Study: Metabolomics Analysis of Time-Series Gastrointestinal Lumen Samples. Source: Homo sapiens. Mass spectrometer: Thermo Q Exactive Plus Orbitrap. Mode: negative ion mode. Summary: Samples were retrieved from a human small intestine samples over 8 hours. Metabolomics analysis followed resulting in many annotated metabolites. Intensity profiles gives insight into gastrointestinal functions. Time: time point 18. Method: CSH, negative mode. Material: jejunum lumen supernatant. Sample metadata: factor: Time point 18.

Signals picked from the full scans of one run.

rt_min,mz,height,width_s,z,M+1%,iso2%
3.16,265.1467,1.4e5,2,-,-,-
3.16,445.3521,1.1e5,3,-,-,-
3.17,491.3574,5.3e5,5,1,33,-
3.17,210.0583,1.9e5,22,-,-,-
3.17,486.3099,1.7e5,3,-,-,-
3.18,358.1497,5.8e5,5,-,-,-
3.18,449.3108,4.8e5,2,-,-,-
3.18,500.3258,4.2e5,4,-,-,-
3.18,316.1027,1.6e5,6,-,-,-
3.19,114.3286,3.4e5,2,-,-,-
3.19,311.1674,3.1e5,34,-,-,-
3.19,166.0314,2.7e5,17,-,-,-
3.19,171.1375,2.3e5,4,-,-,-
3.19,383.1727,1.2e5,2,-,-,-
3.20,383.2420,4.2e5,4,-,-,-
3.20,687.5759,3.4e5,3,-,-,-
3.20,725.5721,3.2e5,2,-,-,-
3.20,347.2757,3.0e5,2,-,-,-
3.20,345.2803,1.8e5,2,-,-,-
3.20,114.3310,1.7e5,2,-,-,-
3.20,156.9956,1.2e5,6,-,-,-
3.20,420.3215,9.0e4,6,-,-,-
3.20,139.0054,6.0e5,5,-,-,-
3.20,671.5187,5.1e5,2,-,-,-
3.20,421.2974,4.1e5,3,1,31,-
3.20,341.2214,4.1e5,3,-,-,-
3.20,256.2351,3.2e5,24,-,-,-
3.20,325.1830,3.0e5,14,-,-,-
3.20,729.6232,2.3e5,4,-,-,-
3.20,304.2080,2.3e5,4,-,-,-
3.20,323.2553,1.6e5,2,-,-,-
3.20,482.3309,1.5e5,6,-,-,-
3.21,507.3740,1.2e5,6,-,-,-
3.22,378.2743,4.6e5,3,-,-,-
3.22,298.1286,1.5e5,5,-,-,-
3.22,415.3054,1.3e5,2,-,-,-
3.24,469.2639,3.5e5,24,1,36,-
3.24,202.9860,2.2e5,35,-,-,-
3.25,784.5171,3.9e5,2,1,60,-
3.25,175.9515,1.3e5,2,-,-,-
3.25,760.5168,6.4e5,2,1,51,-
3.25,246.9800,1.2e5,13,-,-,-
3.25,156.9794,1.0e5,2,-,-,-
3.26,762.5327,3.4e5,2,-,-,-
3.26,212.0992,2.1e5,4,-,-,-
3.26,199.1691,1.1e5,5,-,-,-
3.26,387.0244,6.3e4,3,-,-,-
3.27,295.2629,1.7e5,2,-,-,-
3.27,446.2219,1.1e5,7,-,-,-
3.27,469.2101,9.0e4,2,-,-,-
3.28,288.9076,3.5e5,64,-,-,-
3.28,394.2614,1.7e5,12,-,-,-
3.28,211.2261,2.4e5,3,-,-,-
3.28,352.9277,9.2e4,6,-,-,-
3.29,734.5345,5.2e5,2,1,50,-
3.29,405.2662,1.9e5,3,-,-,-
3.29,447.2170,1.5e5,5,-,-,-
3.29,441.2791,1.2e5,1,-,-,-
3.30,710.5346,2.3e5,2,-,-,-
3.30,395.2737,2.0e5,3,-,-,-
3.30,297.2786,1.9e5,2,-,-,-
3.30,443.3356,1.1e5,2,-,-,-
3.30,393.2765,3.3e5,2,-,-,-
3.30,712.5492,1.4e5,2,-,-,-
3.30,209.0032,6.4e4,17,-,-,-
3.33,760.5171,6.2e5,2,1,51,-
3.33,232.9781,3.2e5,29,-,-,-
3.33,136.9351,9.3e4,3,-,-,-
3.33,236.9701,1.1e5,4,-,-,-
3.33,474.8517,9.2e4,7,-,-,-
3.34,374.8931,1.5e5,9,-,-,-
3.34,114.9346,9.7e4,3,-,-,-
3.35,227.2004,1.1e5,7,-,-,-
3.35,465.3238,1.1e5,2,-,-,-
3.35,215.0808,1.0e5,3,-,-,-
3.35,445.2198,3.7e5,30,-,-,-
3.35,358.9445,1.2e5,3,-,-,-
3.35,269.2475,1.2e5,2,-,-,-
3.35,201.0240,8.0e4,7,-,-,-
3.37,137.0257,2.1e5,1,-,-,-
3.37,226.0894,1.2e5,3,-,-,-
3.37,300.9110,8.9e4,11,-,-,-
3.38,409.2430,1.9e5,8,-,-,-
3.38,710.5344,6.1e5,2,1,48,-
3.38,211.2259,2.5e5,3,-,-,-
3.38,395.2740,6.3e4,3,-,-,-
3.39,210.9302,6.0e5,98,-,-,-
3.39,297.2788,2.0e5,3,-,-,-
3.39,148.1116,1.3e5,5,-,-,-
3.40,126.9996,6.7e5,13,-,-,-
3.40,209.9332,1.7e5,2,-,-,-
3.40,114.9346,1.1e5,3,-,-,-
3.40,215.0808,6.9e4,2,-,-,-
3.41,212.0482,1.7e5,10,-,-,-
3.43,215.0803,6.3e4,3,-,-,-
3.44,335.2944,1.2e5,2,-,-,-
3.44,312.8969,9.0e4,11,-,-,-
3.45,421.3077,4.2e5,2,1,24,33
3.46,736.5176,2.3e5,2,-,-,-
3.46,431.3364,2.2e5,2,-,-,-
3.46,213.1356,1.3e5,10,-,-,-
3.47,268.9002,1.2e5,4,-,-,-
3.47,486.8981,9.9e4,2,-,-,-
3.48,148.1115,1.3e5,2,-,-,-
3.48,176.9478,3.7e5,102,-,-,-
3.48,419.3182,3.0e5,22,-,-,-
3.48,393.2824,2.0e5,6,-,-,-
3.48,414.8856,1.6e5,6,-,-,-
3.48,434.3367,1.4e5,3,-,-,-
3.48,381.0079,1.1e5,7,-,-,-
3.48,441.2791,1.1e5,3,-,-,-
3.49,449.3106,3.5e5,3,-,-,-
3.49,492.3598,1.6e5,2,-,-,-
3.50,212.0582,5.7e5,92,-,-,-
3.50,137.0258,2.3e5,2,-,-,-
3.50,212.0514,2.6e5,18,-,-,-
3.50,118.0281,1.3e5,3,-,-,-
3.51,284.9893,1.1e5,5,-,-,-
3.51,136.9351,1.0e5,2,-,-,-
3.52,233.9229,2.4e5,22,-,-,-
3.53,418.9115,1.5e5,12,-,-,-
3.53,736.5184,2.7e5,2,1,50,-
3.53,137.0258,2.4e5,4,-,-,-
3.53,393.2937,1.8e5,8,-,-,-
3.53,394.2616,1.2e5,12,-,-,-
3.54,694.4648,2.7e5,2,1,66,-
3.54,214.0646,1.6e5,8,-,-,-
3.54,441.2790,9.3e4,15,-,-,-
3.54,297.1518,9.0e4,16,-,-,-
3.55,431.3361,5.5e5,2,1,31,-
3.55,407.2919,1.8e5,2,-,-,-
3.55,403.3051,1.6e5,5,-,-,-
3.55,116.0238,1.0e5,8,-,-,-
3.55,409.2893,1.0e5,3,-,-,-
3.56,712.5501,4.5e5,3,1,60,-
3.56,768.5219,3.5e5,3,1,70,-
3.56,159.9740,1.7e5,10,-,-,-
3.56,404.8958,1.0e5,3,-,-,-
3.57,397.3308,1.9e5,3,-,-,-
3.58,212.9262,3.2e5,5,-,-,-
3.58,218.0051,1.6e5,3,-,-,-
3.58,213.0224,1.3e5,3,-,-,-
3.58,215.0807,9.2e4,3,-,-,-
3.58,143.0235,8.5e4,5,-,-,-
3.58,323.2944,2.0e5,2,-,-,-
3.60,299.0050,1.7e5,33,-,-,-
3.60,291.0064,1.2e5,4,-,-,-
3.60,137.0259,2.2e5,2,-,-,-
3.60,396.9292,2.1e5,7,-,-,-
3.60,279.2319,1.5e5,4,-,-,-
3.60,316.1031,9.6e4,2,-,-,-
3.61,686.5348,2.9e5,2,1,42,-
3.61,287.9104,1.6e5,8,-,-,-
3.61,434.8601,9.9e4,2,-,-,-
3.61,236.9155,9.4e4,6,-,-,-
3.62,486.8982,9.0e4,11,-,-,-
3.63,212.0925,3.5e5,32,-,-,-
3.63,142.0186,3.4e5,29,-,-,-
3.63,212.0958,2.1e5,19,-,-,-
3.63,358.9937,9.6e4,4,-,-,-
3.64,212.9265,3.3e5,4,-,-,-
3.64,211.2257,2.4e5,4,-,-,-
3.64,415.3055,9.4e4,5,-,-,-
3.65,339.3256,2.4e5,6,-,-,-
3.65,142.9773,1.0e5,3,-,-,-
3.66,794.5537,1.3e5,2,-,-,-
3.66,139.0054,4.0e5,17,-,-,-
3.66,213.0201,1.4e5,21,-,-,-
3.66,142.0394,9.9e4,4,-,-,-
3.66,143.0235,8.3e4,4,-,-,-
3.67,135.0342,2.1e5,12,-,-,-
3.67,268.9002,1.2e5,5,-,-,-
3.67,196.0237,1.0e5,3,-,-,-
3.67,440.9473,9.2e4,6,-,-,-
3.68,411.3466,9.9e4,3,-,-,-
3.69,330.9989,9.1e4,5,-,-,-
3.69,212.0516,2.3e5,8,-,-,-
3.69,215.0809,7.8e4,6,-,-,-
3.70,137.0258,2.2e5,3,-,-,-
3.70,507.3727,1.4e5,6,-,-,-
3.70,344.9293,1.2e5,3,-,-,-
3.70,290.9037,7.6e4,18,-,-,-
3.70,744.5225,6.6e5,3,1,52,15
3.71,291.0065,1.6e5,4,-,-,-
3.72,142.0033,8.9e4,2,-,-,-
3.72,135.0341,2.4e5,7,-,-,-
3.72,482.3317,2.2e5,2,-,-,-
3.72,483.3261,1.7e5,6,-,-,-
3.73,262.0200,2.2e5,25,-,-,-
3.74,445.3522,2.4e5,4,-,-,-
3.74,396.3465,1.8e5,2,-,-,-
3.74,336.9086,1.3e5,13,-,-,-
3.74,459.3250,9.1e4,2,-,-,-
3.75,404.8953,9.6e4,3,-,-,-
3.76,213.0173,1.1e5,2,-,-,-
3.76,215.0811,1.0e5,4,-,-,-
3.76,396.9292,2.1e5,13,-,-,-
3.76,334.1054,8.3e4,7,-,-,-
3.76,172.9520,6.3e4,15,-,-,-
3.77,369.2516,8.6e4,3,-,-,-
